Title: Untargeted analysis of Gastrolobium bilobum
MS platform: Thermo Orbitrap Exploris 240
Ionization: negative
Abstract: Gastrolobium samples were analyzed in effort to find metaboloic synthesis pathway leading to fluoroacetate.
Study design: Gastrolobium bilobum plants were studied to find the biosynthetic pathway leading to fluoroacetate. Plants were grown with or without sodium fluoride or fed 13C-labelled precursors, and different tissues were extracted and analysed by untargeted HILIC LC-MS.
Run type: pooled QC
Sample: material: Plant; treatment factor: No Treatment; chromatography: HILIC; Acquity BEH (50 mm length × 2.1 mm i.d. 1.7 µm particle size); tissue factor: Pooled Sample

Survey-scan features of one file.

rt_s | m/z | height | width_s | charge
108 | 523.122 | 3.9e5 | 2 | 1
108 | 443.120 | 3.9e5 | 1 | -
108 | 367.065 | 2.2e5 | 1 | -
108 | 362.073 | 2.1e5 | 1 | -
108 | 366.096 | 1.6e5 | 1 | -
108 | 601.138 | 1.0e5 | 1 | -
108 | 307.140 | 6.9e4 | 1 | -
108 | 487.146 | 6.5e4 | 1 | -
108 | 164.036 | 6.5e4 | 1 | -
108 | 287.002 | 6.0e4 | 2 | -
108 | 162.987 | 3.4e4 | 7 | -
108 | 288.085 | 3.3e5 | 1 | -
108 | 129.019 | 1.8e5 | 2 | -
108 | 356.073 | 1.3e5 | 1 | -
108 | 393.115 | 8.0e4 | 2 | -
108 | 351.056 | 6.1e4 | 1 | -
108 | 236.005 | 5.9e4 | 5 | -
108 | 212.965 | 5.0e4 | 3 | -
108 | 226.996 | 4.9e5 | 4 | -
108 | 435.091 | 4.1e5 | 1 | -
108 | 187.942 | 4.0e5 | 2 | -
108 | 188.056 | 3.1e5 | 2 | 1
108 | 229.937 | 1.4e5 | 3 | -
108 | 503.078 | 1.3e5 | 2 | -
108 | 550.140 | 1.2e5 | 2 | -
108 | 305.013 | 1.0e5 | 7 | -
108 | 254.015 | 1.0e5 | 5 | -
108 | 160.007 | 9.6e4 | 1 | -
108 | 233.067 | 8.6e4 | 1 | -
108 | 210.983 | 8.4e4 | 10 | -
108 | 451.065 | 6.6e4 | 2 | -
108 | 163.025 | 6.0e4 | 5 | -
108 | 519.052 | 5.6e4 | 2 | -
108 | 174.017 | 5.5e4 | 1 | -
108 | 90.028 | 4.6e4 | 3 | -
108 | 101.934 | 3.9e4 | 2 | -
109 | 174.077 | 3.6e5 | 2 | 1
109 | 255.072 | 2.6e5 | 6 | -
109 | 182.046 | 2.6e5 | 1 | -
109 | 175.061 | 8.9e4 | 2 | -
109 | 371.098 | 7.8e4 | 3 | -
109 | 286.078 | 4.3e4 | 2 | -
109 | 75.009 | 3.4e5 | 7 | -
109 | 111.020 | 1.8e5 | 1 | -
109 | 258.075 | 1.0e5 | 2 | -
109 | 222.098 | 1.0e5 | 1 | -
109 | 399.100 | 7.5e4 | 1 | -
109 | 343.125 | 6.6e4 | 1 | -
109 | 268.104 | 5.5e4 | 1 | -
109 | 111.009 | 5.3e4 | 5 | -
109 | 401.109 | 5.0e4 | 2 | -
109 | 571.066 | 4.8e4 | 2 | -
109 | 147.030 | 4.5e4 | 7 | -
109 | 381.102 | 4.6e5 | 2 | 1
109 | 329.088 | 2.9e5 | 2 | -
109 | 267.109 | 1.8e5 | 1 | -
109 | 397.076 | 1.2e5 | 2 | -
109 | 237.025 | 1.1e5 | 3 | -
109 | 423.091 | 9.5e4 | 1 | -
109 | 223.065 | 8.2e4 | 2 | -
109 | 401.167 | 8.1e4 | 1 | -
109 | 471.068 | 5.9e4 | 1 | -
109 | 431.099 | 5.9e4 | 1 | -
109 | 285.094 | 4.0e4 | 1 | -
109 | 325.093 | 3.6e5 | 1 | -
109 | 289.060 | 2.7e5 | 2 | -
109 | 259.059 | 1.6e5 | 2 | -
109 | 375.093 | 1.5e5 | 2 | -
109 | 497.070 | 1.3e5 | 1 | -
109 | 291.057 | 1.0e5 | 1 | -
109 | 202.072 | 1.0e5 | 2 | -
109 | 549.084 | 8.4e4 | 1 | -
109 | 393.081 | 8.3e4 | 1 | -
109 | 365.065 | 6.4e4 | 1 | -
109 | 565.058 | 5.9e4 | 2 | -
109 | 125.900 | 4.5e4 | 6 | -
109 | 122.976 | 3.4e4 | 7 | -
110 | 331.080 | 5.4e5 | 2 | 1
110 | 93.008 | 4.1e5 | 10 | -
110 | 295.104 | 3.4e5 | 2 | -
110 | 358.099 | 3.2e5 | 2 | -
110 | 71.014 | 2.9e5 | 2 | -
110 | 219.077 | 2.0e5 | 1 | -
110 | 342.106 | 1.5e5 | 1 | -
110 | 221.067 | 1.0e5 | 2 | -
110 | 176.949 | 8.3e4 | 2 | -
110 | 218.067 | 7.3e4 | 1 | -
110 | 193.036 | 4.8e4 | 2 | -
110 | 91.024 | 4.1e4 | 8 | -
110 | 409.096 | 2.2e5 | 2 | -
110 | 181.072 | 1.1e5 | 1 | -
110 | 144.977 | 3.2e5 | 10 | -
110 | 123.902 | 7.3e4 | 8 | -
110 | 316.874 | 5.3e4 | 2 | -
110 | 484.871 | 5.2e4 | 3 | -
110 | 217.048 | 4.6e4 | 1 | -
111 | 59.014 | 3.0e5 | 3 | -
111 | 207.066 | 2.6e5 | 1 | -
111 | 317.101 | 9.3e4 | 2 | -
111 | 348.896 | 7.8e4 | 4 | -
111 | 395.117 | 6.0e4 | 2 | -
111 | 463.109 | 5.3e4 | 1 | -
111 | 219.963 | 5.1e4 | 9 | -
111 | 240.871 | 4.4e4 | 5 | -
111 | 212.965 | 4.3e4 | 2 | -
111 | 229.002 | 3.5e4 | 2 | -
111 | 383.060 | 4.4e5 | 1 | -
111 | 71.014 | 3.8e5 | 1 | -
111 | 495.136 | 2.2e5 | 1 | -
111 | 162.068 | 1.9e5 | 1 | -
111 | 218.033 | 1.8e5 | 4 | -
111 | 451.047 | 1.5e5 | 1 | -
111 | 468.897 | 1.3e5 | 6 | -
111 | 155.874 | 1.1e5 | 3 | -
111 | 236.089 | 9.0e4 | 1 | -
111 | 399.034 | 6.0e4 | 1 | -
111 | 322.893 | 5.8e4 | 3 | -
111 | 317.952 | 3.5e4 | 1 | -
111 | 343.046 | 3.3e5 | 2 | 1
111 | 238.932 | 1.2e5 | 3 | -
111 | 306.919 | 9.3e4 | 3 | -
111 | 371.119 | 9.2e4 | 3 | -
111 | 138.860 | 8.0e4 | 6 | -
111 | 342.132 | 6.8e4 | 1 | -
111 | 112.999 | 6.8e4 | 6 | -
111 | 157.872 | 6.4e4 | 7 | -
111 | 187.061 | 5.6e4 | 3 | -
111 | 164.957 | 4.6e4 | 4 | -
111 | 136.863 | 4.5e5 | 7 | -
111 | 394.891 | 2.2e5 | 4 | -
111 | 299.098 | 1.0e5 | 3 | -
111 | 384.862 | 5.1e4 | 3 | -
112 | 332.922 | 2.7e5 | 4 | -
112 | 396.033 | 2.0e5 | 1 | -
112 | 400.909 | 2.0e5 | 3 | -
112 | 218.986 | 3.7e4 | 9 | -
112 | 280.983 | 3.3e4 | 2 | -
112 | 327.130 | 2.8e5 | 3 | -
112 | 385.114 | 2.2e5 | 1 | -
112 | 102.957 | 2.1e5 | 4 | -
112 | 258.916 | 1.8e5 | 4 | -
112 | 275.089 | 1.6e5 | 2 | -
112 | 212.979 | 1.5e5 | 12 | -
112 | 367.907 | 6.3e4 | 4 | -
112 | 201.038 | 6.0e4 | 3 | -
112 | 416.883 | 6.0e4 | 3 | -
112 | 188.933 | 4.6e4 | 2 | -
112 | 392.895 | 3.6e4 | 2 | -
112 | 118.993 | 3.4e5 | 11 | -
112 | 109.041 | 1.2e5 | 1 | -
112 | 232.925 | 9.3e4 | 4 | -
112 | 297.083 | 8.4e4 | 2 | -
112 | 267.072 | 7.5e4 | 3 | -
112 | 219.034 | 6.9e4 | 2 | -
112 | 182.897 | 3.8e4 | 2 | -
112 | 190.928 | 4.1e5 | 9 | -
112 | 129.976 | 2.4e5 | 4 | -
112 | 326.903 | 2.3e5 | 4 | -
112 | 219.015 | 2.3e5 | 4 | -
112 | 203.056 | 1.8e5 | 2 | -
112 | 318.980 | 1.5e5 | 2 | -
112 | 146.939 | 1.5e5 | 9 | -
112 | 299.919 | 1.4e5 | 4 | -
112 | 231.099 | 1.3e5 | 1 | -
112 | 125.024 | 1.1e5 | 2 | -
112 | 173.926 | 9.8e4 | 2 | -
112 | 235.926 | 9.7e4 | 5 | -
112 | 57.976 | 9.2e4 | 12 | -
112 | 85.030 | 8.8e4 | 3 | -
112 | 177.077 | 6.1e4 | 2 | -
112 | 262.976 | 5.6e4 | 4 | -
112 | 259.044 | 3.7e4 | 2 | -
112 | 444.973 | 3.7e4 | 2 | -
113 | 191.056 | 4.7e5 | 2 | 1
113 | 131.035 | 4.5e5 | 2 | -
113 | 362.970 | 3.4e5 | 11 | -
113 | 193.072 | 3.4e5 | 1 | -
113 | 87.009 | 3.3e5 | 3 | -
113 | 191.020 | 3.1e5 | 2 | -
113 | 129.019 | 2.5e5 | 2 | -
113 | 99.009 | 1.6e5 | 2 | -
113 | 98.907 | 1.4e5 | 2 | -
113 | 175.061 | 9.6e4 | 1 | -
113 | 144.992 | 9.1e4 | 2 | -
113 | 462.878 | 9.1e4 | 4 | -
113 | 174.956 | 8.2e4 | 3 | -
113 | 158.046 | 7.4e4 | 2 | -
113 | 129.936 | 6.7e4 | 2 | -
113 | 147.030 | 6.6e4 | 1 | -
113 | 194.989 | 6.4e4 | 4 | -
113 | 190.843 | 5.8e4 | 6 | -
113 | 126.905 | 5.8e4 | 13 | -
113 | 232.944 | 4.2e4 | 4 | -
113 | 188.888 | 3.7e4 | 5 | -
113 | 442.895 | 3.5e4 | 4 | -
113 | 220.083 | 3.8e5 | 2 | -
113 | 118.993 | 3.2e5 | 1 | -
113 | 68.996 | 2.8e5 | 6 | -
113 | 367.065 | 2.6e5 | 1 | -
113 | 245.078 | 2.4e5 | 1 | -
113 | 245.043 | 2.0e5 | 2 | -
113 | 172.062 | 1.7e5 | 1 | -
113 | 340.125 | 1.5e5 | 2 | -
113 | 435.052 | 1.2e5 | 1 | -
113 | 168.989 | 1.2e5 | 3 | -
113 | 391.003 | 1.2e5 | 1 | -
113 | 145.051 | 1.2e5 | 2 | -
113 | 205.035 | 1.1e5 | 1 | -
113 | 137.025 | 1.1e5 | 2 | -
113 | 263.051 | 8.4e4 | 1 | -
113 | 165.041 | 8.3e4 | 1 | -
113 | 261.062 | 8.1e4 | 1 | -
113 | 256.083 | 7.7e4 | 1 | -
113 | 272.062 | 7.2e4 | 2 | -
113 | 176.039 | 6.1e4 | 1 | -
113 | 142.051 | 4.7e4 | 2 | -
113 | 375.029 | 4.3e5 | 1 | -
113 | 307.041 | 3.5e5 | 1 | -
113 | 281.062 | 3.1e5 | 1 | -
113 | 443.016 | 2.5e5 | 1 | -
113 | 213.075 | 1.9e5 | 1 | -
113 | 195.064 | 1.6e5 | 1 | -
113 | 195.051 | 1.2e5 | 1 | -
113 | 344.979 | 1.2e5 | 13 | -
113 | 201.124 | 1.1e5 | 1 | -
113 | 244.985 | 1.0e5 | 19 | -
113 | 241.069 | 7.7e4 | 1 | -
113 | 190.888 | 6.9e4 | 3 | -
113 | 184.984 | 5.2e4 | 3 | -
113 | 84.991 | 5.2e4 | 6 | -
114 | 268.104 | 8.3e4 | 1 | -
114 | 184.890 | 4.8e4 | 4 | -
114 | 91.000 | 3.0e5 | 5 | -
114 | 536.884 | 7.7e4 | 5 | -
114 | 690.879 | 3.5e5 | 1 | -
114 | 792.860 | 2.7e5 | 1 | -
114 | 725.375 | 1.2e5 | 1 | -
114 | 57.879 | 3.6e4 | 1 | -
114 | 724.872 | 4.7e5 | 1 | -
114 | 622.891 | 1.6e5 | 1 | -
114 | 657.387 | 7.0e4 | 1 | 2
114 | 50.325 | 5.9e4 | 2 | -
115 | 334.076 | 1.2e5 | 2 | -
115 | 230.970 | 5.5e4 | 3 | -
115 | 293.049 | 4.7e5 | 2 | -
115 | 105.019 | 4.6e5 | 2 | -
115 | 220.083 | 3.9e5 | 1 | -
115 | 293.124 | 2.2e5 | 2 | -
115 | 377.008 | 8.2e4 | 2 | -
115 | 177.077 | 5.7e4 | 3 | -
115 | 512.982 | 5.6e4 | 2 | -
115 | 302.971 | 4.9e4 | 2 | -
115 | 251.015 | 4.9e4 | 1 | -
115 | 163.986 | 4.6e4 | 4 | -
115 | 329.088 | 3.7e5 | 2 | 1
115 | 215.033 | 2.4e5 | 3 | -
115 | 309.020 | 1.3e5 | 2 | -
115 | 133.051 | 8.8e4 | 6 | -
115 | 188.056 | 8.6e4 | 2 | -
115 | 177.040 | 8.1e4 | 2 | -
115 | 397.075 | 8.0e4 | 1 | -
115 | 444.995 | 7.6e4 | 2 | -
115 | 231.135 | 7.4e4 | 1 | -
115 | 234.984 | 7.1e4 | 2 | -
115 | 309.113 | 6.4e4 | 1 | -
115 | 262.977 | 4.9e4 | 3 | -
115 | 223.061 | 3.8e4 | 2 | -
115 | 295.065 | 3.8e4 | 2 | -
115 | 187.036 | 3.7e4 | 5 | -
116 | 113.024 | 5.5e5 | 2 | 1
116 | 131.035 | 5.4e5 | 2 | -
116 | 59.014 | 4.7e5 | 2 | -
116 | 71.014 | 4.5e5 | 2 | -
116 | 143.035 | 4.3e5 | 2 | 1
116 | 255.072 | 3.7e5 | 2 | -
116 | 275.039 | 2.3e5 | 2 | -
116 | 148.053 | 2.2e5 | 2 | -
116 | 160.062 | 1.8e5 | 2 | -
116 | 323.135 | 1.4e5 | 2 | -
116 | 305.018 | 1.4e5 | 2 | -
116 | 187.109 | 1.3e5 | 2 | -
116 | 507.135 | 1.2e5 | 2 | -
116 | 175.064 | 1.2e5 | 1 | -
116 | 146.046 | 1.0e5 | 2 | -
116 | 412.146 | 8.4e4 | 2 | -
116 | 293.027 | 7.9e4 | 2 | -
116 | 204.088 | 7.6e4 | 2 | -
116 | 157.025 | 6.7e4 | 2 | -
116 | 265.093 | 6.6e4 | 1 | -
116 | 205.035 | 5.8e4 | 2 | -
116 | 85.030 | 4.9e4 | 3 | -
116 | 73.030 | 4.5e4 | 2 | -
116 | 236.078 | 3.5e4 | 1 | -
116 | 386.990 | 3.3e4 | 2 | -
116 | 175.025 | 5.2e5 | 2 | -
116 | 173.046 | 5.1e5 | 2 | -
116 | 297.119 | 4.3e5 | 2 | 1
116 | 371.120 | 2.8e5 | 2 | -
116 | 231.049 | 2.2e5 | 2 | -
116 | 411.112 | 1.9e5 | 2 | -
116 | 241.033 | 1.7e5 | 2 | -
116 | 172.062 | 1.6e5 | 2 | -
116 | 128.035 | 1.3e5 | 1 | -
116 | 195.033 | 1.2e5 | 2 | -
116 | 145.014 | 1.0e5 | 2 | -
116 | 219.051 | 8.2e4 | 2 | -
116 | 253.093 | 7.9e4 | 2 | -
116 | 357.141 | 7.2e4 | 1 | -
116 | 205.072 | 6.6e4 | 2 | -
116 | 157.014 | 5.7e4 | 2 | -
116 | 341.109 | 5.4e4 | 2 | -
116 | 125.024 | 4.1e4 | 2 | -
116 | 137.024 | 3.8e4 | 3 | -
116 | 299.098 | 4.3e5 | 2 | 1
116 | 325.114 | 2.3e5 | 2 | -
116 | 285.083 | 2.1e5 | 2 | 1
116 | 144.067 | 1.2e5 | 2 | -
116 | 300.974 | 6.7e4 | 2 | -
116 | 439.107 | 6.5e4 | 2 | -
116 | 381.104 | 6.5e4 | 2 | -
116 | 232.987 | 5.2e4 | 2 | -
116 | 221.066 | 4.9e4 | 2 | -
116 | 436.949 | 4.5e4 | 2 | -
116 | 72.993 | 4.4e4 | 2 | -
116 | 504.936 | 3.8e4 | 2 | -
116 | 229.048 | 2.0e5 | 2 | -
116 | 307.065 | 1.7e5 | 2 | -
116 | 97.012 | 1.0e5 | 2 | -
116 | 368.962 | 7.4e4 | 2 | -
117 | 323.060 | 1.9e5 | 2 | -
117 | 243.051 | 1.8e5 | 1 | -
117 | 315.093 | 1.4e5 | 2 | -
117 | 245.043 | 1.3e5 | 2 | -
117 | 333.020 | 8.9e4 | 1 | -
117 | 269.088 | 6.9e4 | 3 | -
117 | 272.062 | 4.0e4 | 4 | -
117 | 229.002 | 3.9e4 | 3 | -
117 | 173.006 | 3.1e5 | 3 | -
117 | 217.119 | 1.2e5 | 1 | -
117 | 242.052 | 5.9e4 | 2 | -
117 | 376.969 | 5.5e4 | 3 | -
117 | 308.982 | 5.4e4 | 4 | -
117 | 171.030 | 1.3e5 | 4 | -
117 | 240.994 | 8.7e4 | 3 | -
117 | 257.028 | 5.8e4 | 2 | -
117 | 462.878 | 3.9e4 | 4 | -
117 | 190.044 | 3.8e4 | 2 | -
117 | 166.994 | 3.5e4 | 2 | -
118 | 283.103 | 2.0e5 | 1 | -
118 | 389.130 | 1.9e5 | 1 | -
118 | 319.080 | 9.6e4 | 1 | -
118 | 98.907 | 9.5e4 | 3 | -
118 | 447.173 | 5.2e4 | 1 | -
118 | 100.905 | 3.8e4 | 2 | -
118 | 343.125 | 5.0e5 | 1 | 1
118 | 93.008 | 4.1e5 | 7 | -
118 | 397.096 | 3.0e5 | 1 | -
118 | 136.863 | 2.7e5 | 2 | -
118 | 411.112 | 2.0e5 | 1 | -
118 | 394.891 | 1.4e5 | 2 | -
118 | 346.099 | 1.3e5 | 1 | -
118 | 308.099 | 1.1e5 | 2 | -
118 | 360.115 | 8.0e4 | 1 | -
118 | 403.146 | 6.5e4 | 1 | -
118 | 142.897 | 3.9e4 | 4 | -
118 | 155.874 | 7.7e4 | 2 | -
118 | 333.096 | 7.4e4 | 1 | -
118 | 278.099 | 6.7e4 | 1 | -
118 | 157.872 | 5.5e4 | 2 | -
118 | 290.971 | 1.2e5 | 5 | -
118 | 326.903 | 1.1e5 | 4 | -
118 | 435.894 | 7.0e4 | 3 | -
118 | 182.978 | 4.7e4 | 4 | -
118 | 426.946 | 4.7e4 | 4 | -
118 | 138.860 | 4.6e4 | 6 | -
119 | 337.078 | 5.0e5 | 1 | 1
119 | 387.115 | 4.4e5 | 1 | -
119 | 129.976 | 1.8e5 | 4 | -
119 | 211.082 | 1.6e5 | 1 | -
119 | 249.062 | 3.3e4 | 2 | -
119 | 189.040 | 3.1e5 | 3 | -
119 | 217.033 | 2.5e5 | 5 | -
119 | 274.974 | 2.0e5 | 1 | -
119 | 130.051 | 1.7e5 | 1 | -
119 | 99.009 | 1.5e5 | 3 | -
119 | 234.023 | 1.4e5 | 3 | -
119 | 269.070 | 1.3e5 | 1 | -
119 | 172.958 | 9.6e4 | 2 | -
119 | 237.025 | 7.3e4 | 2 | -
119 | 203.017 | 7.0e4 | 3 | -
119 | 220.083 | 5.4e4 | 2 | -
119 | 245.984 | 3.6e4 | 3 | -
119 | 116.929 | 3.4e4 | 4 | -
119 | 135.030 | 4.4e5 | 3 | -
119 | 189.997 | 2.8e5 | 3 | -
119 | 277.054 | 2.2e5 | 3 | 1
119 | 217.119 | 1.9e5 | 1 | -
119 | 144.030 | 1.7e5 | 1 | -
119 | 233.936 | 1.2e5 | 1 | -
119 | 226.996 | 1.2e5 | 4 | -
